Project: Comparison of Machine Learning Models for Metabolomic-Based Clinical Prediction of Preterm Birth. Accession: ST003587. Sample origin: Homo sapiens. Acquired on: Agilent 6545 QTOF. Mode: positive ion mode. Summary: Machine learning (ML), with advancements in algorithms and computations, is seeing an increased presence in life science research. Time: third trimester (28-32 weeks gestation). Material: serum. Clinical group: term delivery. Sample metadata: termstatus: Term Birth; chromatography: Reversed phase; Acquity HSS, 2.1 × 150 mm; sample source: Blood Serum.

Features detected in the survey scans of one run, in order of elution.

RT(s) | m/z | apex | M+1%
277 | 347.166 | 1.8e3 | 16
277 | 123.081 | 1.1e3 | -
277 | 616.341 | 6.9e2 | 71
277 | 605.341 | 6.0e2 | -
277 | 587.360 | 5.2e2 | -
277 | 209.078 | 3.1e3 | 10
277 | 402.235 | 3.0e3 | 18
277 | 117.549 | 1.5e3 | -
277 | 481.276 | 1.2e3 | -
277 | 128.107 | 1.2e3 | -
277 | 104.043 | 7.8e2 | -
277 | 227.088 | 6.2e2 | -
278 | 211.143 | 2.3e3 | -
278 | 331.209 | 1.7e3 | -
278 | 664.376 | 1.4e3 | 52
278 | 150.089 | 1.2e3 | -
278 | 586.358 | 1.1e3 | -
278 | 968.554 | 6.0e2 | -
278 | 842.477 | 7.3e2 | -
278 | 476.267 | 6.8e2 | -
278 | 615.346 | 6.6e2 | 77
278 | 777.448 | 6.3e2 | -
278 | 694.892 | 5.5e2 | -
278 | 313.153 | 5.4e2 | -
278 | 239.088 | 2.6e3 | -
278 | 652.883 | 7.0e2 | 43
278 | 139.075 | 6.3e2 | -
278 | 220.094 | 5.6e2 | -
278 | 475.323 | 5.5e2 | -
279 | 672.878 | 1.2e3 | -
279 | 451.250 | 1.1e3 | -
279 | 221.078 | 9.4e2 | -
279 | 969.553 | 5.7e2 | -
279 | 237.072 | 5.5e2 | -
279 | 663.874 | 1.4e3 | -
279 | 469.277 | 1.3e3 | 36
279 | 805.449 | 6.1e2 | -
279 | 642.392 | 8.1e2 | 45
279 | 97.065 | 6.5e2 | -
280 | 774.449 | 7.0e2 | -
280 | 454.284 | 5.3e2 | -
280 | 930.547 | 2.6e3 | 32
280 | 183.063 | 2.5e3 | -
280 | 385.242 | 1.3e3 | 25
280 | 673.381 | 1.0e3 | 48
280 | 212.098 | 7.3e2 | -
280 | 672.375 | 5.6e2 | -
280 | 689.398 | 5.3e2 | -
281 | 233.115 | 9.4e2 | -
281 | 243.114 | 8.5e2 | -
281 | 205.044 | 7.6e2 | -
281 | 400.219 | 7.0e2 | -
281 | 727.909 | 5.9e2 | -
281 | 265.104 | 1.0e3 | -
281 | 641.892 | 9.7e2 | -
281 | 129.090 | 6.5e2 | -
281 | 679.391 | 5.9e2 | 85
281 | 286.237 | 2.7e3 | 17
281 | 719.408 | 1.9e3 | 52
281 | 350.224 | 1.8e3 | -
281 | 728.915 | 1.1e3 | 27
281 | 369.198 | 7.6e2 | -
282 | 283.151 | 3.3e3 | 16
282 | 671.874 | 8.3e2 | -
282 | 626.373 | 6.5e2 | -
282 | 279.119 | 5.9e2 | -
282 | 695.394 | 5.8e2 | 54
282 | 670.881 | 5.7e2 | -
282 | 217.143 | 2.1e3 | -
282 | 261.156 | 1.8e3 | -
282 | 699.440 | 1.5e3 | 40
282 | 285.005 | 9.7e2 | -
282 | 189.052 | 8.2e2 | -
282 | 697.926 | 6.8e2 | -
282 | 288.179 | 6.7e2 | -
282 | 885.516 | 6.6e2 | -
282 | 708.918 | 5.6e2 | -
282 | 267.120 | 3.8e3 | 14
282 | 163.550 | 2.1e3 | -
282 | 830.476 | 1.6e3 | -
282 | 728.413 | 1.6e3 | 43
282 | 471.736 | 1.6e3 | 58
282 | 283.007 | 1.1e3 | -
282 | 727.410 | 9.0e2 | -
282 | 291.080 | 7.0e2 | -
282 | 250.144 | 7.0e2 | -
282 | 137.054 | 6.3e2 | -
282 | 169.085 | 5.9e2 | -
282 | 183.033 | 5.4e2 | -
282 | 953.543 | 5.3e2 | -
283 | 783.947 | 1.5e3 | 85
283 | 127.074 | 9.9e2 | -
283 | 143.036 | 7.9e2 | -
283 | 350.726 | 7.5e2 | -
283 | 301.161 | 6.1e2 | -
283 | 364.221 | 5.6e2 | -
283 | 719.910 | 1.2e3 | 42
283 | 622.355 | 1.0e3 | 59
283 | 587.336 | 8.1e2 | 76
283 | 775.946 | 8.1e2 | 65
283 | 112.533 | 7.6e2 | -
283 | 531.801 | 7.3e2 | 65
283 | 211.058 | 5.8e2 | -
283 | 120.081 | 3.4e3 | -
283 | 238.180 | 2.1e3 | -
283 | 752.959 | 6.4e2 | -
283 | 888.515 | 6.2e2 | -
283 | 258.169 | 6.0e2 | -
284 | 335.135 | 1.0e3 | -
284 | 806.460 | 7.9e2 | -
284 | 783.444 | 7.3e2 | -
284 | 452.736 | 6.4e2 | 51
284 | 145.133 | 5.7e2 | -
284 | 219.099 | 1.8e3 | -
284 | 774.943 | 1.3e3 | 105
284 | 959.556 | 1.1e3 | -
284 | 697.424 | 9.1e2 | -
284 | 172.133 | 6.8e2 | -
284 | 502.309 | 5.9e2 | 85
284 | 716.409 | 5.7e2 | 75
284 | 677.398 | 3.8e3 | 40
284 | 608.756 | 1.2e3 | 59
284 | 211.131 | 6.1e2 | -
284 | 753.455 | 5.6e2 | -
284 | 616.738 | 5.5e2 | -
284 | 726.917 | 5.5e2 | -
285 | 597.765 | 1.5e3 | 62
285 | 216.099 | 1.1e3 | -
285 | 839.982 | 1.1e3 | 63
285 | 289.160 | 8.0e2 | -
285 | 916.518 | 5.3e2 | -
285 | 279.096 | 1.1e3 | -
285 | 411.495 | 1.1e3 | 50
285 | 236.125 | 5.8e2 | -
285 | 750.929 | 5.4e2 | -
285 | 168.138 | 2.6e3 | -
285 | 406.260 | 9.4e2 | -
285 | 782.945 | 7.7e2 | -
285 | 642.871 | 6.9e2 | -
285 | 424.732 | 6.2e2 | -
285 | 526.240 | 5.8e2 | -
286 | 251.125 | 2.4e3 | 17
286 | 414.235 | 1.3e3 | -
286 | 592.345 | 1.3e3 | 52
286 | 895.516 | 1.2e3 | 34
286 | 830.978 | 1.1e3 | 89
286 | 283.114 | 7.4e2 | -
286 | 805.960 | 6.3e2 | -
286 | 253.140 | 8.4e2 | -
286 | 726.415 | 6.8e2 | -
286 | 810.505 | 6.6e2 | -
286 | 790.458 | 6.5e2 | 104
286 | 363.477 | 6.2e2 | -
286 | 544.713 | 5.5e2 | -
286 | 539.666 | 5.5e2 | -
286 | 847.508 | 1.9e3 | -
286 | 405.759 | 1.9e3 | -
286 | 218.115 | 1.4e3 | -
286 | 839.481 | 1.4e3 | -
286 | 329.155 | 1.3e3 | -
286 | 525.739 | 1.1e3 | -
286 | 838.977 | 8.0e2 | -
286 | 554.250 | 7.1e2 | 51
286 | 576.350 | 5.9e2 | -
286 | 432.245 | 5.3e2 | -
287 | 126.091 | 2.6e3 | -
287 | 251.174 | 2.0e3 | -
287 | 391.192 | 1.3e3 | -
287 | 733.424 | 8.4e2 | -
287 | 416.749 | 7.7e2 | 78
287 | 121.088 | 7.6e2 | -
287 | 427.740 | 7.4e2 | -
287 | 698.905 | 7.2e2 | -
287 | 734.422 | 6.8e2 | 50
287 | 472.785 | 6.2e2 | -
287 | 495.275 | 5.5e2 | -
287 | 861.996 | 5.4e2 | -
287 | 895.014 | 1.2e3 | 52
287 | 449.837 | 8.6e2 | 70
287 | 835.495 | 6.7e2 | -
287 | 837.985 | 6.0e2 | -
287 | 674.251 | 5.9e2 | 75
287 | 480.266 | 5.8e2 | -
287 | 345.151 | 5.4e2 | -
287 | 917.028 | 5.2e2 | 124
287 | 209.114 | 1.7e3 | -
287 | 655.280 | 1.3e3 | 78
287 | 239.088 | 1.3e3 | -
287 | 676.669 | 7.6e2 | 85
288 | 666.270 | 1.8e3 | 56
288 | 902.020 | 6.5e2 | -
288 | 643.371 | 6.4e2 | -
288 | 638.383 | 6.4e2 | -
288 | 613.375 | 6.0e2 | -
288 | 576.689 | 5.9e2 | -
288 | 120.044 | 5.3e2 | -
288 | 211.143 | 2.0e3 | -
288 | 864.407 | 1.2e3 | 41
288 | 565.223 | 7.2e2 | 55
288 | 432.708 | 6.2e2 | -
288 | 886.010 | 1.1e3 | 120
288 | 527.315 | 6.0e2 | -
289 | 161.058 | 1.2e3 | -
289 | 838.479 | 9.1e2 | -
289 | 698.405 | 8.7e2 | 56
289 | 837.483 | 8.0e2 | -
289 | 234.111 | 7.6e2 | -
289 | 894.512 | 7.4e2 | -
289 | 429.267 | 6.6e2 | -
289 | 446.294 | 4.0e3 | 21
289 | 272.185 | 3.7e3 | 13
289 | 165.088 | 2.0e3 | -
289 | 580.345 | 1.7e3 | 39
289 | 942.547 | 9.0e2 | -
289 | 791.456 | 6.5e2 | -
289 | 242.210 | 6.2e2 | -
289 | 781.950 | 6.1e2 | -
289 | 845.490 | 5.7e2 | 64
289 | 535.800 | 5.6e2 | 62
289 | 749.440 | 5.5e2 | -
289 | 788.466 | 2.4e3 | 48
289 | 613.338 | 2.1e3 | -
289 | 475.324 | 1.2e3 | -
289 | 528.319 | 6.5e2 | -
289 | 95.086 | 6.4e2 | -
290 | 180.045 | 5.4e2 | -
290 | 191.068 | 2.2e3 | -
290 | 318.164 | 1.6e3 | 30
290 | 941.545 | 1.3e3 | -
290 | 455.261 | 8.7e2 | -
290 | 949.548 | 7.2e2 | 89
290 | 183.101 | 5.4e2 | -
290 | 538.808 | 1.7e3 | -
290 | 201.112 | 1.2e3 | -
290 | 516.826 | 1.1e3 | -
290 | 691.412 | 9.5e2 | -
290 | 151.075 | 8.7e2 | -
290 | 583.350 | 7.6e2 | -
290 | 203.067 | 6.6e2 | -
290 | 948.550 | 5.9e2 | -
290 | 893.017 | 5.7e2 | -
290 | 614.343 | 5.6e2 | -
290 | 543.314 | 5.4e2 | -
290 | 946.560 | 5.4e2 | -
291 | 957.573 | 3.1e3 | -
291 | 123.080 | 1.5e3 | -
291 | 527.817 | 8.6e2 | -
291 | 297.180 | 8.2e2 | -
291 | 894.014 | 7.5e2 | -
291 | 951.551 | 7.2e2 | -
291 | 263.086 | 5.5e2 | -
291 | 483.275 | 1.5e3 | 24
291 | 317.155 | 1.4e3 | -
291 | 942.045 | 1.1e3 | -
291 | 997.580 | 1.0e3 | -
291 | 472.283 | 9.8e2 | -
291 | 900.530 | 9.5e2 | 58
291 | 844.491 | 6.3e2 | -
291 | 225.109 | 4.1e3 | 9
291 | 194.115 | 3.9e3 | -
291 | 279.129 | 5.6e2 | -
292 | 958.575 | 1.6e3 | -
292 | 461.292 | 1.5e3 | 53
292 | 124.533 | 7.1e2 | -
292 | 347.159 | 7.0e2 | -
292 | 594.344 | 2.1e3 | -
292 | 207.099 | 1.5e3 | -
292 | 753.938 | 7.2e2 | -
292 | 639.386 | 6.8e2 | -
292 | 902.523 | 6.6e2 | 58
292 | 483.776 | 8.2e2 | -
293 | 352.164 | 2.6e3 | 24
293 | 372.225 | 1.7e3 | -
293 | 809.973 | 7.3e2 | -
293 | 754.439 | 7.8e2 | 35
293 | 997.078 | 7.6e2 | 90
293 | 655.734 | 5.9e2 | -
293 | 181.084 | 2.5e3 | -
293 | 140.107 | 1.7e3 | -
293 | 899.533 | 1.5e3 | -
293 | 703.413 | 1.4e3 | 45
293 | 162.089 | 1.4e3 | -
293 | 539.312 | 1.3e3 | 33
293 | 517.327 | 8.8e2 | 38
293 | 315.134 | 7.9e2 | -
294 | 153.055 | 2.4e3 | -
294 | 182.087 | 8.5e2 | -
294 | 949.052 | 5.9e2 | -
294 | 227.088 | 5.5e2 | -
294 | 483.289 | 1.5e3 | 26
294 | 809.473 | 9.1e2 | 69
294 | 638.885 | 6.3e2 | -
295 | 239.125 | 3.3e3 | -
295 | 650.381 | 1.6e3 | -
295 | 594.844 | 1.3e3 | 49
295 | 583.853 | 5.5e2 | -
295 | 221.078 | 2.3e3 | -
295 | 657.370 | 9.7e2 | -
295 | 261.065 | 5.7e2 | -
295 | 268.151 | 5.5e2 | -
296 | 340.177 | 1.6e3 | 29
296 | 572.360 | 1.1e3 | -
296 | 199.130 | 8.0e2 | -
296 | 650.879 | 6.2e2 | -
296 | 217.154 | 5.3e2 | -
296 | 658.385 | 5.3e2 | -
296 | 435.218 | 8.6e2 | -
296 | 865.005 | 6.5e2 | 124
296 | 345.187 | 7.3e2 | -
296 | 921.041 | 6.4e2 | 84
296 | 769.452 | 5.4e2 | -
297 | 705.412 | 2.1e3 | -
297 | 636.371 | 9.3e2 | -
297 | 601.351 | 6.4e2 | -
297 | 803.479 | 5.7e2 | -
297 | 329.156 | 1.9e3 | -
297 | 288.032 | 1.9e3 | -
297 | 490.320 | 1.6e3 | 22
297 | 109.064 | 1.4e3 | -
297 | 265.103 | 1.3e3 | -
297 | 169.086 | 1.2e3 | -
297 | 238.143 | 1.1e3 | -
297 | 976.573 | 7.1e2 | -
297 | 683.425 | 6.4e2 | -
298 | 572.862 | 6.4e2 | -
298 | 279.180 | 1.6e3 | -
298 | 140.094 | 1.5e3 | -
298 | 414.201 | 9.4e2 | -
298 | 359.166 | 8.5e2 | -
298 | 656.884 | 6.3e2 | -
298 | 724.779 | 5.6e2 | -
298 | 465.265 | 2.3e3 | -
298 | 706.414 | 8.5e2 | -
298 | 920.539 | 8.0e2 | -
298 | 694.417 | 7.1e2 | -
298 | 566.330 | 6.9e2 | -
299 | 165.088 | 2.3e3 | -
299 | 649.877 | 1.7e3 | -
299 | 814.481 | 1.0e3 | 55
299 | 211.130 | 8.6e2 | -
299 | 627.894 | 7.3e2 | 94
299 | 747.438 | 6.5e2 | -
300 | 207.099 | 2.0e3 | -
300 | 231.122 | 7.1e2 | -
300 | 824.481 | 5.5e2 | -
300 | 271.114 | 2.4e3 | 15
300 | 196.094 | 1.5e3 | -
300 | 657.384 | 5.7e2 | -
300 | 683.928 | 5.2e2 | -
300 | 175.073 | 1.8e3 | -
300 | 179.064 | 1.5e3 | -
300 | 705.912 | 1.4e3 | -
300 | 204.104 | 9.0e2 | -
300 | 213.110 | 7.7e2 | -
300 | 323.121 | 6.8e2 | -
301 | 221.114 | 3.2e3 | -
301 | 372.225 | 1.1e3 | -
301 | 712.418 | 7.1e2 | 63
301 | 702.405 | 5.4e2 | -
301 | 816.480 | 1.9e3 | 90
301 | 138.530 | 5.9e2 | -
301 | 767.952 | 5.6e2 | 106
301 | 692.413 | 5.5e2 | -
301 | 109.101 | 3.9e3 | -
301 | 219.062 | 1.8e3 | -
301 | 872.013 | 1.7e3 | 55
301 | 760.945 | 1.7e3 | 106
301 | 362.189 | 1.4e3 | 28
302 | 105.033 | 1.8e3 | -
302 | 281.032 | 5.8e2 | -
302 | 928.549 | 1.0e3 | -
302 | 131.001 | 7.1e2 | -
302 | 260.038 | 5.9e2 | -
302 | 111.080 | 2.7e3 | -
302 | 257.098 | 1.8e3 | -
302 | 153.091 | 1.5e3 | -
302 | 227.125 | 1.2e3 | -
302 | 171.101 | 5.4e2 | -
303 | 361.182 | 1.4e3 | -
303 | 215.127 | 1.2e3 | -
303 | 125.541 | 6.2e2 | -
303 | 235.094 | 1.7e3 | -
303 | 114.091 | 1.3e3 | -
303 | 823.486 | 7.8e2 | -
303 | 750.452 | 5.5e2 | -
304 | 247.093 | 3.1e3 | 13
304 | 927.548 | 1.7e3 | -
304 | 253.140 | 1.0e3 | -
304 | 802.479 | 7.1e2 | -
304 | 872.515 | 1.9e3 | 32
304 | 858.505 | 5.3e2 | -
304 | 219.098 | 1.2e3 | -
304 | 244.108 | 6.8e2 | -
304 | 823.987 | 6.2e2 | -
305 | 928.048 | 1.7e3 | -
305 | 983.081 | 1.3e3 | -
305 | 925.548 | 6.7e2 | -
305 | 249.109 | 2.0e3 | -
305 | 879.521 | 6.9e2 | -
305 | 534.346 | 6.1e2 | -
